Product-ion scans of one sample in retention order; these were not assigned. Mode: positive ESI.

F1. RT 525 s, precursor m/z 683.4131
m/z, height
397.1987, 100
457.2198, 13
337.1772, 11
623.3874, 5
415.2078, 4
401.3142, 3
149.0573, 2
218.1284, 2

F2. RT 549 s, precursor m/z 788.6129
m/z, height
788.6038, 100
236.1494, 71
524.3568, 31
500.3940, 17
184.0736, 13
482.3829, 12
144.1020, 11
506.3460, 8
701.5710, 7
162.1136, 5
289.2156, 5
581.2393, 4
619.5154, 4
528.3967, 4
647.3282, 4
335.2575, 4
95.0856, 4
145.1017, 3
150.9551, 3
81.0701, 3

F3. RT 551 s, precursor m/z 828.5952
m/z, height
741.5271, 100
347.2192, 32
725.5285, 23
828.5964, 22
769.5198, 6
587.4281, 6
459.2724, 5
113.0595, 4
685.5012, 3
104.1067, 3

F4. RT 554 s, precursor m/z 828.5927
m/z, height
741.5268, 100
347.2192, 23
828.5937, 21
459.2705, 10
587.4291, 8
725.5253, 6
769.5161, 6
685.4975, 2

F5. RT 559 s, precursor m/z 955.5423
m/z, height
555.1877, 100
627.2092, 81
513.1774, 56
572.1912, 47
645.2184, 42
523.1566, 38
677.2432, 10
555.2744, 5
595.1842, 5
609.1998, 4
551.1912, 4
572.1098, 4
573.1939, 3
567.1876, 3
554.1837, 3
381.8139, 2
129.8992, 2

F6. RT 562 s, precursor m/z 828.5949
m/z, height
741.5275, 100
828.5928, 30
725.5214, 15
329.2097, 12
769.5247, 10
347.2194, 9
459.2721, 7
723.5123, 6
184.0726, 6
621.3812, 4
113.0592, 4
421.4331, 4
484.3018, 4
132.9689, 4
423.7647, 4
609.8330, 4
338.1624, 4

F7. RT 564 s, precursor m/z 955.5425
m/z, height
555.1874, 100
627.2089, 81
513.1766, 52
572.1907, 44
645.2198, 42
523.1572, 40
677.2438, 9
609.1948, 6
551.1930, 6
573.1971, 5
595.1818, 5
484.1371, 3
550.1855, 3
567.1917, 2
531.1914, 2

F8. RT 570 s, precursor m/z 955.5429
m/z, height
513.1761, 100
555.1876, 97
627.2089, 86
645.2194, 75
572.1899, 68
523.1489, 39
677.2454, 29
609.1978, 14
551.1895, 12
567.1870, 10
595.1788, 7
573.2007, 7
676.7236, 7
99.9900, 6
335.7188, 5
168.8397, 5
134.9124, 5
159.0054, 5

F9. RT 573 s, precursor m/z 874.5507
m/z, height
596.2408, 100
564.2150, 55
595.2336, 47
535.2581, 29
594.2795, 26
563.2115, 25
520.2271, 19
534.2602, 14
536.2609, 13
463.1917, 7
491.1924, 7
242.1086, 6
519.2204, 6
320.0181, 6
552.1375, 6

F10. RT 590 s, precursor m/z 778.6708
m/z, height
236.1490, 100
675.4961, 34
514.4110, 30
500.3905, 25
496.3979, 16
144.1020, 14
482.3857, 13
252.1447, 12
184.0737, 6
633.9779, 5
97.0644, 5
760.6052, 5
205.0040, 4
162.1124, 4
118.1118, 4
116.0389, 4

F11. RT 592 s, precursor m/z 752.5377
m/z, height
649.4803, 100
236.1489, 33
693.4688, 11
488.3952, 8
500.3941, 6
144.1016, 6
482.3851, 6
470.3819, 5
514.4132, 4
325.2719, 3
97.0649, 3
123.1165, 3
81.0700, 3
199.1514, 3
526.3389, 3
120.8379, 3
95.0856, 3
125.0553, 3

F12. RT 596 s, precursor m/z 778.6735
m/z, height
236.1491, 100
514.4101, 35
675.4921, 32
500.3940, 23
496.3983, 21
144.1018, 17
482.3839, 16
162.1121, 6
91.8695, 4
775.1374, 4
127.1508, 3
128.0062, 3
302.7343, 3
275.6991, 3
367.2801, 3
78.0131, 3
161.1879, 3
83.0856, 3

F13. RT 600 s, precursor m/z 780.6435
m/z, height
762.6235, 100
236.1491, 89
780.6545, 31
498.3760, 26
500.3919, 25
144.1021, 18
482.3846, 11
252.1434, 11
480.3702, 10
748.5765, 6
516.3945, 6
162.1123, 5
91.8643, 4
81.0700, 3
95.0853, 3
208.2256, 3
515.4150, 3
239.8428, 3
362.4284, 2
258.2385, 2
182.7785, 2
97.1011, 2
90.9528, 2

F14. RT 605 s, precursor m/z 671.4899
m/z, height
671.4856, 100
447.3867, 78
653.4723, 73
446.3842, 44
162.1126, 9
243.1451, 6
90.8905, 6

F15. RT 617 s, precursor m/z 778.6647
m/z, height
778.6537, 100
236.1490, 98
514.4119, 29
500.3943, 20
496.3979, 19
482.3842, 11
144.1025, 11
675.5035, 10
691.4949, 10
162.1119, 4
95.0858, 4
691.3870, 3
468.3298, 3
252.1474, 3
218.2222, 3
193.7797, 3
81.0079, 2

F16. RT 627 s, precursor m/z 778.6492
m/z, height
236.1492, 100
778.6412, 94
500.3957, 21
514.4189, 18
144.1018, 17
482.3845, 16
496.3995, 10
162.1128, 5
91.8696, 3
278.7484, 3
467.8052, 3
138.9263, 3
316.2764, 3
83.0857, 2
273.2570, 2
110.0386, 2

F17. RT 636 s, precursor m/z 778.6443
m/z, height
778.6429, 100
236.1492, 69
500.3937, 25
514.4193, 16
144.1013, 14
482.3856, 11
496.4024, 8
162.1132, 4
100.1123, 3
163.1619, 3
514.9886, 3
291.2671, 3
515.0667, 3
342.9137, 3
340.2268, 2
159.1137, 2
76.0497, 2

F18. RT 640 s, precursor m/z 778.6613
m/z, height
778.6596, 100
236.1491, 95
514.4126, 33
500.3974, 22
144.1016, 20
496.3991, 16
482.3837, 15
691.8456, 6
162.1118, 5
618.3434, 5
355.7303, 5
125.9241, 4
290.1725, 4

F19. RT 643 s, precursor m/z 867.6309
m/z, height
867.6308, 100
599.4285, 32
291.1930, 20
597.4120, 14
437.3603, 7
105.9384, 5
119.0154, 4

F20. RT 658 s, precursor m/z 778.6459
m/z, height
236.1492, 100
778.6490, 76
500.3944, 23
144.1017, 17
482.3842, 13
514.4099, 11
496.4011, 8
95.0853, 4
514.3640, 4
162.1122, 3
153.9016, 3
153.0992, 3
108.0760, 3
338.1279, 3
210.9929, 3

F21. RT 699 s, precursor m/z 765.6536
m/z, height
236.1492, 100
501.3975, 48
237.1524, 28
500.3952, 27
483.3871, 25
144.1019, 19
482.3844, 15
95.0854, 3
113.0598, 3
162.1125, 3
145.1057, 3
200.1285, 2
150.9406, 2
109.1016, 2

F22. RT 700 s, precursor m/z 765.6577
m/z, height
236.1491, 100
501.3970, 43
237.1529, 36
483.3885, 31
500.3942, 30
144.1021, 20
482.3818, 12
162.1129, 4
512.6625, 3
579.0331, 3
116.8802, 3
174.8375, 3
433.9748, 3
148.8313, 3
79.9294, 3

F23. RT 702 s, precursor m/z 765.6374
m/z, height
236.1488, 100
765.6393, 96
501.3972, 49
237.1525, 31
483.3884, 31
500.3928, 26
144.1019, 17
482.3837, 14
302.1297, 5
146.1424, 4
79.0556, 4

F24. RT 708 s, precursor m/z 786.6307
m/z, height
124.0868, 100
699.5516, 61
786.6210, 55
712.5868, 13
417.2982, 7
113.0596, 4
85.0283, 3
430.3235, 3
395.3172, 3
123.0917, 2
83.0605, 2

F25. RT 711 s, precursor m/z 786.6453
m/z, height
124.0868, 100
699.5538, 26
712.5798, 5
123.0914, 3
417.2952, 3
113.0597, 2

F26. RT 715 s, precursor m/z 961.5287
m/z, height
595.2162, 100
682.2236, 59
579.2213, 49
547.1956, 15
525.2120, 9
885.5970, 4
609.1996, 4
893.3289, 4
195.7934, 4
523.1924, 4

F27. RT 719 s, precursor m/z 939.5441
m/z, height
574.2406, 100
661.2471, 21
542.2136, 17
469.1868, 17
524.2004, 17
573.2297, 16
501.2124, 13
541.2066, 13
660.2429, 11
601.2278, 10
523.1982, 9
629.2197, 8
633.2587, 6
814.4833, 5
525.2129, 4
472.1704, 4
580.8221, 4
499.1812, 4
442.1971, 4
487.1930, 3
206.2374, 3
255.0020, 3
147.8577, 3
121.8837, 3

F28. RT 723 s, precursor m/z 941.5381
m/z, height
527.2048, 100
581.2374, 31
559.2321, 23
941.5270, 13
881.5212, 13
631.2159, 9
663.2438, 7
859.5254, 6
720.5260, 4
499.2088, 4
576.2422, 3
603.2208, 3
725.6578, 3
593.7287, 3
551.4953, 3
223.2060, 3
90.9556, 2
332.8812, 2
84.8693, 2

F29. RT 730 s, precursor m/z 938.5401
m/z, height
601.2291, 100
525.2132, 27
555.1868, 18
513.1758, 12
660.2432, 8
628.2206, 4
573.2349, 3
586.2058, 3
527.1926, 3
879.5265, 3
469.1900, 2

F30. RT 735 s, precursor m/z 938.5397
m/z, height
601.2291, 100
525.2133, 28
555.1866, 14
513.1765, 12
660.2433, 7
586.2057, 4
469.1864, 4
628.2153, 4
527.1918, 3
879.5223, 2

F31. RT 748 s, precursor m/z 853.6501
m/z, height
853.6509, 100
291.1929, 18
599.4257, 14
583.4373, 11
585.4490, 8
81.0699, 7
699.8146, 6
140.1421, 5

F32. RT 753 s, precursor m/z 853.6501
m/z, height
853.6491, 100
291.1925, 29
583.4327, 23
585.4485, 13
599.4254, 12
81.0698, 11
844.1736, 7
256.9976, 7
446.9429, 7
145.1792, 7
376.4144, 6
88.9271, 6

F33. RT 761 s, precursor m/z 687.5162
m/z, height
687.5168, 100
549.4890, 13
433.2902, 11
571.4682, 7
139.0362, 5
99.0436, 4
81.0697, 4
315.6755, 4
257.7115, 4
115.1385, 4

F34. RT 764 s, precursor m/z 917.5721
m/z, height
551.2646, 100
639.2827, 22
552.2707, 19
479.2443, 10
917.5750, 10
493.2607, 7
830.5574, 7
537.2504, 6
579.2596, 5
547.2367, 4
225.1603, 3
114.1085, 3
185.1250, 3

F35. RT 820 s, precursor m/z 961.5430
m/z, height
539.2413, 100
561.2219, 15
893.5505, 12
615.2637, 5
286.0600, 4
510.2042, 4
152.8189, 4
352.9706, 4
335.6538, 3
92.9349, 3

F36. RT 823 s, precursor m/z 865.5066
m/z, height
865.5068, 100
583.2522, 40
609.2653, 23
329.0280, 21
270.9861, 14
756.2927, 5
327.2271, 5
750.4653, 4
618.2108, 4
480.1514, 4
333.0327, 3
165.0288, 3

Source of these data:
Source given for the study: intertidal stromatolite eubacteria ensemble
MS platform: Q Exactive
Preparation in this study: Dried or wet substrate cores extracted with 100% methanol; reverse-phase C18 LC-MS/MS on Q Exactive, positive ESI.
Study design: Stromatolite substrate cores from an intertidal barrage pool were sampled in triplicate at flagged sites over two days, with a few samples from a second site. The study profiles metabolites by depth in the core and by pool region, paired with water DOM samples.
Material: stromatolite substrate core
Core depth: top
Extract: methanol (100%)
Method: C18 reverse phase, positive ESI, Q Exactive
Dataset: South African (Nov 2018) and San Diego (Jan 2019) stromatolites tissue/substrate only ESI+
